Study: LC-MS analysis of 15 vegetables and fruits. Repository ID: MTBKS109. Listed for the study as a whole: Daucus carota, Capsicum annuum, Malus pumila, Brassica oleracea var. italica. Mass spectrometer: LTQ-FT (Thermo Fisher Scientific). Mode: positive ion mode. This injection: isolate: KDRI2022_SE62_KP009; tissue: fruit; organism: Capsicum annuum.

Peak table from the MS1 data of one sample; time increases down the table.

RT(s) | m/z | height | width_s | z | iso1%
583 | 423.954 | 2.1e5 | 43 | - | -
583 | 197.040 | 2.0e5 | 32 | - | -
583 | 748.642 | 1.9e5 | 43 | - | -
583 | 424.956 | 1.8e5 | 40 | - | -
583 | 169.046 | 1.7e5 | 40 | - | -
586 | 265.015 | 1.3e6 | 40 | 1 | 27
586 | 673.218 | 3.8e5 | 38 | - | -
586 | 675.751 | 2.9e5 | 40 | - | -
586 | 677.023 | 2.8e5 | 36 | - | -
586 | 962.237 | 2.3e5 | 29 | - | -
586 | 750.204 | 2.1e5 | 40 | - | -
589 | 241.999 | 5.7e5 | 40 | 1 | 24
592 | 280.993 | 7.2e5 | 36 | 1 | 16
592 | 257.977 | 4.1e5 | 36 | 1 | 18
592 | 192.062 | 3.8e5 | 40 | - | -
592 | 439.932 | 1.8e5 | 32 | - | -
592 | 213.018 | 1.8e5 | 28 | - | -
595 | 208.039 | 1.8e5 | 24 | - | -
625 | 147.113 | 2.4e5 | 20 | 1 | 7
625 | 293.218 | 1.6e5 | 18 | - | -
641 | 642.831 | 3.9e5 | 14 | - | -
641 | 390.947 | 2.9e5 | 18 | - | -
641 | 558.870 | 2.6e5 | 14 | - | -
641 | 474.909 | 2.0e5 | 14 | - | -
641 | 306.986 | 1.7e5 | 14 | - | -
645 | 542.731 | 5.5e5 | 18 | - | -
645 | 626.692 | 3.8e5 | 14 | - | -
645 | 544.730 | 3.1e5 | 18 | - | -
645 | 710.655 | 2.7e5 | 14 | - | -
655 | 380.764 | 4.2e5 | 22 | - | -
655 | 296.803 | 4.0e5 | 12 | - | -
655 | 464.726 | 3.6e5 | 22 | - | -
655 | 632.649 | 3.3e5 | 22 | - | -
655 | 548.688 | 3.2e5 | 22 | - | -
655 | 550.685 | 2.1e5 | 22 | - | -
655 | 724.565 | 2.0e5 | 12 | - | -
655 | 556.642 | 1.9e5 | 17 | - | -
655 | 466.724 | 1.9e5 | 17 | - | -
659 | 716.609 | 2.2e5 | 22 | - | -
667 | 290.847 | 1.4e6 | 20 | - | -
667 | 542.731 | 1.1e6 | 16 | - | -
667 | 458.770 | 8.9e5 | 20 | - | -
667 | 374.808 | 8.8e5 | 20 | - | -
667 | 626.693 | 8.3e5 | 16 | - | -
667 | 710.653 | 6.3e5 | 16 | - | -
667 | 544.730 | 5.8e5 | 16 | - | -
667 | 794.621 | 5.0e5 | 25 | - | -
667 | 628.691 | 4.9e5 | 16 | - | -
667 | 712.651 | 4.3e5 | 20 | - | -
667 | 292.845 | 4.1e5 | 20 | - | -
667 | 460.767 | 4.0e5 | 20 | - | -
667 | 878.580 | 3.9e5 | 25 | - | -
667 | 880.575 | 3.6e5 | 25 | - | -
667 | 796.617 | 3.3e5 | 20 | - | -
667 | 376.806 | 3.0e5 | 20 | - | -
667 | 651.794 | 1.7e5 | 25 | - | -
672 | 206.886 | 5.5e5 | 20 | - | -
672 | 884.537 | 2.4e5 | 20 | 1 | 27
675 | 718.613 | 2.9e5 | 32 | - | -
675 | 802.573 | 2.2e5 | 28 | - | -
679 | 189.160 | 5.9e5 | 14 | - | -
682 | 175.119 | 6.8e5 | 12 | - | -
693 | 265.114 | 3.3e6 | 15 | - | -
693 | 305.134 | 1.7e6 | 15 | 1 | 13
693 | 583.175 | 1.5e6 | 15 | - | -
693 | 399.144 | 4.2e5 | 13 | - | -
693 | 451.121 | 3.3e5 | 15 | - | -
693 | 475.176 | 2.2e5 | 15 | - | -
693 | 750.204 | 2.1e5 | 40 | - | -
697 | 133.061 | 2.2e5 | 11 | - | -
701 | 279.130 | 2.6e5 | 13 | - | -
704 | 611.206 | 7.6e5 | 17 | - | -
707 | 747.089 | 1.7e5 | 58 | - | -
709 | 293.145 | 2.8e6 | 15 | 1 | 10
709 | 147.076 | 9.0e5 | 17 | - | -
714 | 295.113 | 5.9e5 | 19 | 1 | 9
719 | 489.192 | 3.1e5 | 12 | - | -
722 | 652.228 | 2.1e5 | 10 | - | -
725 | 490.175 | 6.8e5 | 16 | 1 | 20
725 | 148.060 | 2.3e5 | 16 | - | -
725 | 258.110 | 1.9e5 | 13 | - | -
729 | 441.100 | 2.7e5 | 14 | - | -
729 | 476.159 | 2.4e5 | 21 | - | -
732 | 667.228 | 5.8e5 | 17 | 1 | 30
732 | 685.238 | 5.6e5 | 14 | - | -
735 | 309.129 | 2.1e6 | 17 | 1 | 12
735 | 343.123 | 1.6e6 | 17 | 1 | 14
735 | 505.174 | 3.4e5 | 24 | 1 | 20
735 | 279.047 | 3.1e5 | 17 | - | -
735 | 266.123 | 2.9e5 | 21 | 1 | 12
737 | 291.118 | 1.9e5 | 17 | - | -
739 | 284.079 | 1.6e6 | 44 | 1 | 9
739 | 282.118 | 3.1e5 | 17 | - | -
742 | 487.165 | 9.3e5 | 25 | 1 | 23
742 | 363.068 | 3.5e5 | 27 | - | -
742 | 423.089 | 2.4e5 | 30 | - | -
745 | 325.112 | 1.8e7 | 27 | 1 | 14
745 | 289.091 | 5.7e5 | 27 | 1 | 11
745 | 342.139 | 3.3e5 | 27 | - | -
745 | 307.102 | 2.7e5 | 24 | - | -
745 | 811.269 | 2.4e5 | 23 | - | -
749 | 649.217 | 6.4e6 | 21 | 1 | 27
749 | 446.132 | 8.3e5 | 18 | 1 | 20
753 | 464.142 | 1.3e6 | 21 | 1 | 17
753 | 146.081 | 6.7e5 | 21 | - | -
753 | 291.155 | 6.5e5 | 15 | - | -
753 | 525.121 | 5.1e5 | 27 | 1 | 22
753 | 608.185 | 4.1e5 | 18 | - | -
753 | 626.195 | 3.5e5 | 24 | 1 | 31
753 | 673.218 | 3.4e5 | 33 | - | -
753 | 675.750 | 2.7e5 | 35 | - | -
753 | 677.020 | 2.5e5 | 30 | - | -
753 | 302.090 | 2.2e5 | 21 | - | -
753 | 219.026 | 2.1e5 | 42 | - | -
753 | 614.739 | 1.9e5 | 35 | - | -
753 | 962.239 | 1.8e5 | 30 | - | -
757 | 687.174 | 3.7e5 | 28 | 1 | 29
757 | 427.094 | 3.4e5 | 21 | - | -
757 | 504.191 | 2.1e5 | 24 | - | -
757 | 666.244 | 1.9e5 | 24 | - | -
757 | 849.225 | 1.7e5 | 24 | - | -
760 | 705.184 | 2.3e5 | 21 | - | -
774 | 293.063 | 3.1e5 | 9 | - | -
774 | 476.158 | 1.8e5 | 25 | - | -
776 | 381.079 | 1.7e6 | 49 | 1 | 14
776 | 475.176 | 3.6e5 | 45 | - | -
776 | 783.215 | 2.5e5 | 30 | 1 | 35
779 | 723.194 | 6.3e5 | 27 | 1 | 25
779 | 370.170 | 2.1e5 | 14 | - | -
782 | 543.131 | 5.5e5 | 23 | 1 | 19
782 | 705.183 | 2.5e5 | 18 | 1 | 26
785 | 458.186 | 3.6e6 | 16 | 1 | 19
785 | 286.092 | 1.5e6 | 20 | 1 | 12
785 | 649.217 | 3.1e5 | 15 | - | -
785 | 487.165 | 2.9e5 | 18 | - | -
785 | 522.202 | 2.3e5 | 20 | 1 | 17
785 | 343.123 | 1.9e5 | 18 | - | -
788 | 490.177 | 3.0e5 | 20 | 1 | 17
788 | 702.265 | 2.4e5 | 27 | - | -
788 | 962.283 | 2.0e5 | 12 | - | -
792 | 360.149 | 5.9e5 | 38 | - | -
795 | 712.198 | 1.9e5 | 27 | 2 | 56
795 | 547.233 | 1.7e5 | 10 | - | -
797 | 561.213 | 2.2e5 | 23 | - | -
802 | 335.063 | 3.4e5 | 16 | 1 | 12
802 | 593.191 | 2.3e5 | 17 | 1 | 22
802 | 677.178 | 1.6e5 | 14 | - | -
813 | 263.016 | 5.6e5 | 22 | 1 | 8
813 | 193.070 | 4.4e5 | 19 | - | -
813 | 385.134 | 2.1e5 | 12 | - | -
817 | 287.123 | 8.2e5 | 15 | - | -
824 | 175.107 | 1.5e6 | 19 | 1 | 9
824 | 517.223 | 2.4e5 | 15 | - | -
836 | 614.740 | 1.9e5 | 32 | - | -
836 | 843.096 | 1.7e5 | 28 | - | -
840 | 308.091 | 4.5e6 | 12 | 1 | 9
840 | 280.139 | 5.4e5 | 17 | - | -
840 | 247.129 | 3.4e5 | 12 | - | -
840 | 750.201 | 2.0e5 | 25 | - | -
849 | 256.129 | 2.2e5 | 16 | - | -
852 | 339.154 | 6.7e5 | 30 | 1 | 19
905 | 619.042 | 1.9e5 | 26 | 1 | 23
910 | 409.018 | 1.8e5 | 79 | 1 | 13
914 | 438.979 | 3.9e5 | 66 | 1 | 15
919 | 230.990 | 4.6e5 | 66 | 1 | 7
919 | 631.006 | 3.1e5 | 61 | 1 | 24
925 | 210.060 | 3.7e5 | 61 | 1 | 7
928 | 234.060 | 1.8e5 | 45 | 1 | 7
938 | 193.034 | 6.4e5 | 45 | 1 | 8
1215 | 280.139 | 1.6e5 | 19 | - | -
1219 | 342.085 | 3.6e5 | 13 | - | -
1219 | 247.128 | 2.9e5 | 18 | - | -
1227 | 193.034 | 8.3e5 | 17 | - | -
1227 | 374.107 | 4.3e5 | 31 | 1 | 17
1227 | 210.060 | 2.5e5 | 22 | - | -
1227 | 234.060 | 2.2e5 | 17 | - | -
1251 | 332.133 | 2.2e5 | 25 | 1 | 15
1452 | 260.160 | 1.9e5 | 20 | - | -
1465 | 294.154 | 1.9e5 | 34 | 1 | 12
1470 | 182.081 | 3.3e5 | 17 | 1 | 9
1498 | 339.154 | 7.2e5 | 16 | 1 | 17
1501 | 268.104 | 9.6e5 | 18 | 1 | 9
1566 | 286.092 | 2.0e5 | 23 | 1 | 12
1571 | 261.144 | 3.2e5 | 22 | - | -
1588 | 342.140 | 3.0e5 | 18 | 1 | 12
1597 | 538.126 | 1.7e5 | 15 | - | -
1608 | 398.203 | 2.1e5 | 22 | - | -
1608 | 310.059 | 1.9e5 | 93 | 1 | 11
1618 | 346.197 | 1.8e5 | 22 | - | -
1662 | 286.092 | 2.1e5 | 22 | 1 | 12
1681 | 570.265 | 1.8e5 | 31 | 1 | 31
1720 | 615.772 | 3.3e5 | 21 | 2 | 66
1720 | 570.266 | 2.9e5 | 21 | 1 | 27
1720 | 251.139 | 1.9e5 | 21 | - | -
1730 | 585.298 | 3.9e5 | 22 | 1 | 29
1735 | 1013.944 | 2.0e5 | 21 | 2 | 101
1742 | 328.138 | 2.5e5 | 34 | 1 | 16
1750 | 485.212 | 7.0e5 | 23 | 1 | 22
1754 | 849.140 | 3.6e5 | 14 | - | -
1754 | 849.342 | 3.4e5 | 14 | - | -
1754 | 849.541 | 2.8e5 | 14 | - | -
1754 | 848.939 | 2.7e5 | 19 | - | -
1758 | 714.844 | 5.9e5 | 15 | 2 | 63
1764 | 166.086 | 1.8e6 | 24 | 1 | 8
1764 | 207.112 | 6.0e5 | 24 | 1 | 7
1764 | 677.022 | 2.1e5 | 29 | - | -
1784 | 628.301 | 4.2e5 | 21 | 3 | 107
1811 | 595.634 | 4.0e5 | 16 | 3 | 94
1821 | 481.204 | 3.2e5 | 26 | 1 | 22
1851 | 481.204 | 4.1e5 | 16 | 1 | 21
1851 | 341.134 | 2.8e5 | 26 | 1 | 14
1863 | 599.303 | 1.9e5 | 23 | 2 | 68
1879 | 700.351 | 2.4e5 | 27 | 1 | 39
1884 | 261.144 | 3.3e5 | 26 | 1 | 10
1884 | 274.176 | 2.9e5 | 20 | 1 | 14
1884 | 730.329 | 1.8e5 | 20 | - | -
1889 | 422.184 | 1.9e5 | 26 | 1 | 21
1900 | 439.218 | 2.7e5 | 21 | 1 | 24
1944 | 827.395 | 3.5e5 | 23 | - | -
1944 | 231.170 | 2.8e5 | 28 | 1 | 11
1967 | 585.324 | 3.1e5 | 21 | 1 | 33
1972 | 298.097 | 4.1e5 | 21 | - | -
1972 | 265.154 | 3.9e5 | 33 | - | -
2005 | 799.410 | 1.8e5 | 17 | - | -
2010 | 713.358 | 4.4e5 | 22 | 2 | 72
2016 | 439.218 | 5.2e5 | 22 | 1 | 20
2036 | 755.403 | 4.5e5 | 23 | 1 | 38
2036 | 535.192 | 3.1e5 | 21 | 1 | 26
2036 | 275.160 | 1.9e5 | 21 | - | -
2040 | 295.165 | 2.4e5 | 21 | - | -
2040 | 649.295 | 2.4e5 | 16 | 1 | 35
2044 | 205.097 | 1.3e6 | 23 | 1 | 13
2044 | 188.070 | 2.1e5 | 23 | - | -
2048 | 231.170 | 3.8e5 | 23 | 1 | 10
2048 | 591.349 | 3.2e5 | 15 | - | -
2054 | 296.178 | 3.9e5 | 19 | - | -
2068 | 684.367 | 3.8e5 | 20 | 1 | 33
2068 | 744.377 | 3.7e5 | 20 | 1 | 38
2079 | 265.154 | 1.8e5 | 15 | 1 | 13
2095 | 923.451 | 3.6e5 | 17 | - | -
2101 | 777.323 | 4.2e5 | 18 | 2 | 78
2101 | 278.105 | 3.0e5 | 25 | - | -
2101 | 538.195 | 2.0e5 | 25 | 1 | 28
2101 | 464.170 | 1.7e5 | 25 | - | -
2101 | 295.165 | 1.6e5 | 30 | - | -
2113 | 265.154 | 1.7e5 | 24 | - | -
2119 | 502.177 | 1.7e5 | 23 | - | -
2124 | 611.160 | 6.2e5 | 22 | 1 | 29
2146 | 990.524 | 3.1e5 | 16 | 1 | 54
2164 | 513.244 | 2.2e5 | 16 | 1 | 29
2173 | 295.165 | 2.0e5 | 21 | - | -
2178 | 363.213 | 3.5e5 | 25 | 1 | 17
2178 | 1063.040 | 2.8e5 | 21 | - | -
2184 | 828.042 | 3.5e5 | 20 | - | -
2189 | 329.149 | 3.2e5 | 20 | 1 | 17
2189 | 655.249 | 2.2e5 | 19 | 1 | 38
2193 | 344.134 | 3.0e5 | 24 | 1 | 17
2203 | 865.394 | 3.5e5 | 26 | 3 | 104
2203 | 865.226 | 2.4e5 | 16 | 3 | 167
2214 | 611.160 | 1.5e6 | 20 | 1 | 29
2214 | 581.150 | 6.5e5 | 20 | 1 | 30
2214 | 265.154 | 3.1e5 | 25 | - | -
2219 | 853.554 | 9.2e5 | 20 | 3 | 94
2219 | 853.387 | 5.6e5 | 20 | 3 | 159
2219 | 1024.464 | 2.1e5 | 20 | - | -
2219 | 853.219 | 2.1e5 | 20 | - | -
2219 | 1024.068 | 2.1e5 | 20 | - | -
2224 | 245.186 | 5.7e5 | 34 | 1 | 14
2228 | 540.229 | 4.1e5 | 18 | 1 | 26
2228 | 708.320 | 1.9e5 | 13 | - | -
2232 | 534.248 | 3.3e5 | 24 | 1 | 29
2232 | 861.325 | 2.2e5 | 18 | 1 | 42
2236 | 595.166 | 5.4e5 | 19 | 1 | 29
2242 | 916.425 | 3.9e5 | 16 | - | -
2242 | 348.184 | 1.9e5 | 21 | 1 | 18
2247 | 488.271 | 2.5e5 | 16 | - | -
2267 | 581.150 | 7.3e5 | 23 | 1 | 28
2275 | 525.217 | 3.0e5 | 19 | 1 | 24
2279 | 542.244 | 4.1e5 | 28 | 1 | 25
2279 | 522.255 | 3.5e5 | 14 | 1 | 28
2279 | 547.199 | 2.8e5 | 25 | 1 | 24
2279 | 563.174 | 1.8e5 | 33 | 1 | 26
2292 | 448.163 | 2.1e5 | 22 | 1 | 21
2309 | 245.186 | 9.7e5 | 20 | 1 | 14
2309 | 260.095 | 2.7e5 | 20 | - | -
2314 | 898.386 | 7.8e5 | 21 | 1 | 52
2326 | 565.154 | 4.7e5 | 19 | 1 | 28
2329 | 340.124 | 5.3e5 | 23 | 1 | 15
2346 | 325.139 | 2.0e5 | 20 | - | -
2352 | 625.176 | 2.9e5 | 20 | - | -
2357 | 387.201 | 1.6e6 | 25 | 1 | 21
2357 | 634.227 | 3.1e5 | 20 | 1 | 29
2362 | 565.155 | 3.1e5 | 20 | 1 | 31
2362 | 432.259 | 1.9e5 | 20 | 1 | 25
2366 | 389.218 | 2.5e5 | 30 | 1 | 24
2366 | 279.170 | 2.1e5 | 19 | - | -
2376 | 304.121 | 3.0e5 | 18 | 1 | 15
2376 | 802.382 | 2.0e5 | 18 | 1 | 41
2389 | 833.865 | 4.7e5 | 18 | 2 | 92
2389 | 563.212 | 2.5e5 | 23 | 1 | 31
2389 | 616.260 | 2.4e5 | 18 | 1 | 26
2389 | 401.159 | 1.6e5 | 18 | 1 | 22
2399 | 393.213 | 6.2e5 | 18 | 1 | 21
2399 | 565.155 | 5.3e5 | 19 | 1 | 27
2399 | 532.181 | 3.7e5 | 19 | 1 | 30
2403 | 387.201 | 3.9e5 | 22 | 1 | 21
2403 | 279.170 | 2.4e5 | 18 | - | -
2412 | 451.217 | 1.8e5 | 28 | 1 | 25
2415 | 888.437 | 1.6e5 | 13 | - | -
2420 | 706.234 | 4.0e5 | 25 | 1 | 36
2420 | 450.179 | 2.2e5 | 22 | - | -
2420 | 288.126 | 2.1e5 | 19 | - | -
2425 | 724.289 | 2.0e5 | 21 | - | -
2431 | 1003.403 | 1.8e5 | 29 | 1 | 46
2441 | 449.107 | 4.2e5 | 19 | 1 | 23
2454 | 569.320 | 9.9e5 | 14 | 2 | 70
2464 | 1003.403 | 2.6e5 | 19 | 1 | 52
2469 | 304.121 | 1.3e6 | 24 | 1 | 14
2469 | 724.289 | 6.0e5 | 19 | 1 | 36
2469 | 362.648 | 1.8e5 | 19 | - | -
2473 | 279.170 | 1.1e6 | 35 | 1 | 16
2473 | 446.159 | 1.6e5 | 24 | - | -
2489 | 449.107 | 2.5e5 | 24 | 1 | 23
2489 | 450.179 | 1.7e5 | 20 | 1 | 22
2498 | 373.222 | 7.9e5 | 16 | 1 | 22
2502 | 229.180 | 1.7e5 | 16 | 1 | 14
2515 | 636.243 | 3.4e5 | 16 | 1 | 30
2515 | 463.255 | 3.3e5 | 21 | - | -
2526 | 802.421 | 3.3e5 | 43 | 1 | 45
2548 | 286.111 | 5.0e5 | 24 | 1 | 14
2548 | 318.181 | 2.0e5 | 20 | - | -
2553 | 408.212 | 2.0e5 | 19 | - | -
2553 | 333.167 | 1.8e5 | 22 | 1 | 16
2559 | 540.244 | 1.9e5 | 17 | 1 | 26
2562 | 313.154 | 3.1e5 | 16 | 1 | 21
2585 | 394.197 | 4.4e5 | 17 | 1 | 21
2585 | 450.179 | 2.5e5 | 17 | 1 | 22
2589 | 581.150 | 7.6e5 | 19 | 1 | 28
2589 | 610.287 | 2.5e5 | 19 | - | -
2605 | 376.223 | 4.9e5 | 28 | 1 | 24
2623 | 406.243 | 1.9e5 | 21 | 1 | 22
2623 | 434.274 | 1.8e5 | 21 | 1 | 23
2632 | 458.274 | 5.5e5 | 18 | 1 | 26
2636 | 472.174 | 2.1e5 | 18 | - | -
2640 | 304.121 | 3.3e5 | 20 | 1 | 15
2646 | 841.349 | 1.2e6 | 21 | 1 | 45
2651 | 520.215 | 3.5e5 | 16 | 1 | 26
2678 | 686.374 | 2.2e5 | 19 | - | -
2683 | 841.350 | 8.8e6 | 18 | 1 | 46
2683 | 704.295 | 2.6e5 | 18 | 1 | 35
2688 | 826.389 | 1.8e5 | 15 | - | -
2690 | 677.338 | 5.6e5 | 17 | 1 | 35
2690 | 497.274 | 4.1e5 | 17 | - | -
2690 | 694.365 | 3.9e5 | 17 | 1 | 33
2690 | 659.328 | 1.9e5 | 50 | - | -
2700 | 602.317 | 2.7e5 | 19 | 1 | 33
2709 | 926.348 | 6.0e5 | 14 | 1 | 53
2712 | 479.264 | 5.8e5 | 37 | 1 | 30
2712 | 461.253 | 3.4e5 | 37 | 1 | 26
2714 | 308.152 | 5.1e5 | 18 | 1 | 14
2720 | 908.336 | 2.9e5 | 14 | 1 | 52
2724 | 948.481 | 1.5e6 | 31 | 1 | 49
2728 | 286.111 | 3.4e5 | 19 | 1 | 15
2728 | 640.369 | 3.2e5 | 17 | 1 | 40
2728 | 1002.477 | 3.1e5 | 17 | 1 | 45
2728 | 265.143 | 1.7e5 | 19 | 1 | 18
2733 | 306.137 | 8.4e5 | 17 | 1 | 15
2733 | 611.161 | 2.9e5 | 21 | 1 | 31
2741 | 667.150 | 6.9e6 | 22 | 1 | 33
2741 | 259.201 | 3.5e5 | 17 | - | -
2741 | 1333.299 | 2.5e5 | 22 | 1 | 67
2741 | 839.336 | 1.7e5 | 17 | 1 | 46
2746 | 288.126 | 4.7e5 | 22 | 1 | 15
2750 | 1064.564 | 2.9e5 | 20 | 1 | 55
2757 | 841.350 | 3.5e5 | 19 | 1 | 45
2765 | 862.424 | 1.7e5 | 14 | - | -
2769 | 306.137 | 1.7e6 | 17 | 1 | 13
2769 | 775.411 | 6.9e5 | 17 | 1 | 43
2769 | 1098.554 | 1.7e5 | 14 | - | -
2772 | 1068.469 | 7.5e5 | 13 | 1 | 53
2775 | 479.264 | 1.7e6 | 41 | 1 | 29
2775 | 780.364 | 1.5e6 | 41 | 1 | 37
2775 | 497.274 | 1.4e6 | 16 | 1 | 29
2775 | 763.338 | 5.8e5 | 41 | - | -
2775 | 745.328 | 3.2e5 | 59 | - | -
2775 | 462.257 | 2.8e5 | 41 | 1 | 19
2775 | 727.318 | 2.7e5 | 38 | 1 | 35
2775 | 709.307 | 2.3e5 | 20 | 1 | 41
2775 | 443.243 | 2.1e5 | 20 | 1 | 28
2775 | 317.211 | 2.0e5 | 16 | 1 | 20
2781 | 1226.619 | 1.3e6 | 17 | 1 | 63
2781 | 706.278 | 2.3e5 | 17 | 1 | 30
2785 | 777.426 | 6.3e5 | 19 | 1 | 43
2785 | 759.416 | 3.4e5 | 19 | 1 | 40
2792 | 823.339 | 3.1e6 | 18 | 1 | 46
2796 | 461.253 | 1.0e6 | 41 | - | -
2796 | 841.349 | 4.6e5 | 18 | 1 | 47
2796 | 764.343 | 2.2e5 | 41 | - | -
2800 | 1263.592 | 2.4e5 | 14 | 1 | 59
2813 | 649.261 | 2.6e5 | 18 | 1 | 38
